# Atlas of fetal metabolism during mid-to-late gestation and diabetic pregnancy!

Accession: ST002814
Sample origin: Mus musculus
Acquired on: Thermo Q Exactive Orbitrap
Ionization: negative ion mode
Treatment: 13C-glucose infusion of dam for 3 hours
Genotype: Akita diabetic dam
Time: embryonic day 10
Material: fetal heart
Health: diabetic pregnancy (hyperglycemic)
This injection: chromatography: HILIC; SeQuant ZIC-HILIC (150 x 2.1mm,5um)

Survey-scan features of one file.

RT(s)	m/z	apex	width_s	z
249	174.0396	3.3e4	61	-
249	256.9188	3.1e4	16	-
249	164.0472	3.0e4	23	-
249	120.0652	2.6e4	35	-
249	351.9824	2.2e4	29	-
249	187.0712	2.1e4	45	-
249	179.0163	2.1e4	22	-
249	327.0231	2.1e4	19	-
249	179.0549	2.1e4	32	-
252	148.0602	1.6e5	38	-
252	198.0146	6.9e4	26	-
252	107.0595	6.3e4	58	-
252	79.9556	6.2e4	115	-
252	300.1236	5.5e4	52	-
252	199.0375	5.3e4	42	-
252	448.1750	4.1e4	64	-
252	103.0110	4.1e4	35	-
252	199.9985	3.8e4	29	-
252	184.8932	3.2e4	218	-
252	375.1587	2.8e4	26	-
252	177.9906	2.7e4	32	-
252	165.9965	2.4e4	32	-
252	180.0404	2.3e4	74	-
252	103.0671	2.1e4	22	-
252	263.1243	2.1e4	19	-
252	94.9546	1.9e4	29	-
252	125.0343	1.8e4	38	-
252	240.1430	1.8e4	61	-
255	239.0392	1.4e5	32	-
255	89.0109	1.2e5	34	-
255	204.0504	7.8e4	35	-
255	164.0341	6.4e4	41	-
255	90.0353	6.3e4	34	-
255	193.0496	5.6e4	41	-
255	317.0165	4.8e4	32	-
255	90.0233	4.1e4	19	-
255	350.1084	4.0e4	42	-
255	105.0429	3.6e4	39	-
255	285.0797	3.3e4	42	-
255	216.1312	3.3e4	55	-
255	142.0351	3.1e4	39	-
255	261.0215	2.8e4	19	-
255	372.0368	2.7e4	42	-
255	114.9566	2.5e4	221	-
255	194.9390	1.9e4	61	-
255	124.0059	1.9e4	48	-
255	162.0760	1.8e4	28	-
258	182.8971	9.7e4	41	-
258	238.0133	8.0e4	32	-
258	71.0124	8.0e4	67	-
258	233.0830	6.9e4	25	-
258	201.0566	4.5e4	28	-
258	238.0431	3.4e4	28	-
258	359.1241	3.0e4	48	-
258	411.0887	2.8e4	70	-
258	115.0193	2.7e4	31	-
258	236.0928	2.5e4	16	-
258	178.0532	2.3e4	25	-
258	301.1399	2.0e4	99	-
258	491.1806	1.7e4	26	-
261	162.0218	2.7e5	31	1
261	89.0253	1.7e5	28	-
261	89.0287	1.7e5	16	-
261	186.0444	1.6e5	34	1
261	89.0172	1.1e5	34	-
261	382.0526	8.7e4	31	-
261	189.0544	7.1e4	34	-
261	328.0444	6.1e4	35	-
261	183.0416	5.8e4	48	-
261	90.0288	4.8e4	31	-
261	182.8991	4.3e4	46	-
261	503.2177	4.2e4	38	-
261	287.9892	3.7e4	25	-
261	571.1576	3.6e4	31	-
261	210.0433	2.7e4	31	-
261	199.0273	2.6e4	29	-
261	534.0351	2.6e4	12	-
261	210.0705	2.1e4	22	-
261	192.9970	2.1e4	16	-
264	89.0459	2.8e5	22	1
264	89.0166	1.6e5	12	-
264	288.9854	1.3e5	28	-
264	181.0260	1.2e5	44	-
264	89.0301	9.5e4	22	-
264	178.0247	9.3e4	44	-
264	92.0435	9.0e4	25	-
264	154.0245	8.2e4	38	-
264	92.0571	7.9e4	25	-
264	363.0805	4.3e4	31	-
264	135.0300	4.3e4	60	-
264	182.9443	3.4e4	12	-
264	166.0297	3.3e4	227	-
264	149.0546	2.9e4	22	-
264	158.0446	2.9e4	34	-
264	288.0573	2.3e4	80	-
264	254.1028	2.0e4	89	-
267	172.9567	2.5e5	131	-
267	89.0341	2.1e5	32	-
267	193.0707	1.4e5	28	-
267	221.0114	1.4e5	28	-
267	89.0275	9.5e4	28	-
267	270.9749	8.2e4	25	-
267	224.0215	7.3e4	25	-
267	184.9669	6.8e4	50	-
267	223.0386	6.2e4	28	-
267	213.1123	4.9e4	48	-
267	92.0451	4.8e4	15	-
267	222.0148	4.3e4	34	-
267	182.9969	4.0e4	19	-
267	193.0610	3.8e4	34	-
267	90.0236	3.7e4	25	-
267	291.9955	3.5e4	22	-
267	166.0604	3.2e4	89	-
267	125.0455	3.2e4	25	-
267	126.0295	3.1e4	28	-
267	130.0465	3.0e4	34	-
267	94.9914	2.6e4	86	-
267	174.9535	2.0e4	38	-
267	201.0509	1.8e4	34	-
267	215.1027	1.7e4	25	-
271	89.0448	2.0e5	19	-
271	92.0426	1.4e5	25	-
271	226.0825	1.2e5	31	1
271	172.0603	8.8e4	37	-
271	92.0240	8.7e4	22	-
271	170.1003	5.2e4	51	-
271	304.0520	4.2e4	15	-
271	219.0765	4.0e4	28	-
271	343.0626	3.1e4	32	-
271	227.0917	2.7e4	115	-
271	173.9564	2.6e4	93	-
271	78.9940	2.4e4	25	-
271	231.1230	2.3e4	44	-
271	248.0567	2.2e4	15	-
271	335.9877	2.1e4	22	-
271	230.9854	2.1e4	224	-
271	235.0816	2.1e4	60	-
271	160.9481	2.1e4	76	-
271	131.0830	2.0e4	31	-
271	485.2063	1.9e4	34	-
271	149.0595	1.7e4	44	-
274	116.0339	2.2e5	47	-
274	89.0002	1.5e5	28	-
274	207.0765	1.3e5	25	-
274	268.9455	1.2e5	15	-
274	270.1013	1.1e5	25	-
274	171.0036	5.9e4	66	-
274	174.0761	4.5e4	34	-
274	154.9460	4.4e4	102	-
274	159.0287	4.2e4	51	-
274	306.0679	3.9e4	22	-
274	243.1231	3.7e4	41	-
274	118.0495	3.6e4	54	-
274	99.0055	2.7e4	96	-
274	192.0576	2.4e4	19	-
274	218.0663	2.4e4	16	-
274	130.1249	2.2e4	38	-
274	142.0860	2.1e4	66	-
274	161.0079	1.8e4	22	-
274	242.1755	1.7e4	44	-
274	250.1079	1.6e4	47	-
277	237.0909	2.8e5	31	1
277	158.1174	1.7e5	37	-
277	161.0443	1.6e5	41	-
277	204.0868	1.6e5	37	-
277	103.0136	1.3e5	28	-
277	197.0204	9.1e4	53	-
277	144.9741	8.9e4	56	-
277	348.0905	8.7e4	25	-
277	223.0100	7.0e4	22	-
277	325.9668	5.2e4	16	-
277	130.0707	4.6e4	22	-
277	257.0886	3.9e4	28	-
277	142.9948	3.3e4	28	-
277	301.9996	3.2e4	12	-
277	182.9497	3.2e4	19	-
277	173.9830	2.9e4	25	-
277	94.9691	2.9e4	208	-
277	166.0311	2.5e4	22	-
277	286.0903	2.4e4	22	-
277	134.9717	2.4e4	92	-
277	310.0961	2.3e4	35	-
277	122.0710	2.2e4	34	-
277	287.1031	1.9e4	34	-
277	363.0898	1.7e4	22	-
280	160.0966	2.1e5	34	1
280	264.1084	1.6e5	34	1
280	130.0696	5.7e4	41	-
280	130.1031	4.1e4	34	-
280	220.1183	3.8e4	38	-
280	184.0969	3.6e4	38	-
280	130.0910	3.2e4	25	-
280	156.9878	3.1e4	19	-
280	308.0726	2.9e4	28	-
280	312.1716	1.9e4	98	-
280	166.0474	1.9e4	31	-
280	236.1731	1.6e4	38	-
283	202.1075	2.7e5	47	1
283	119.0336	2.7e5	50	-
283	182.9556	1.1e5	102	-
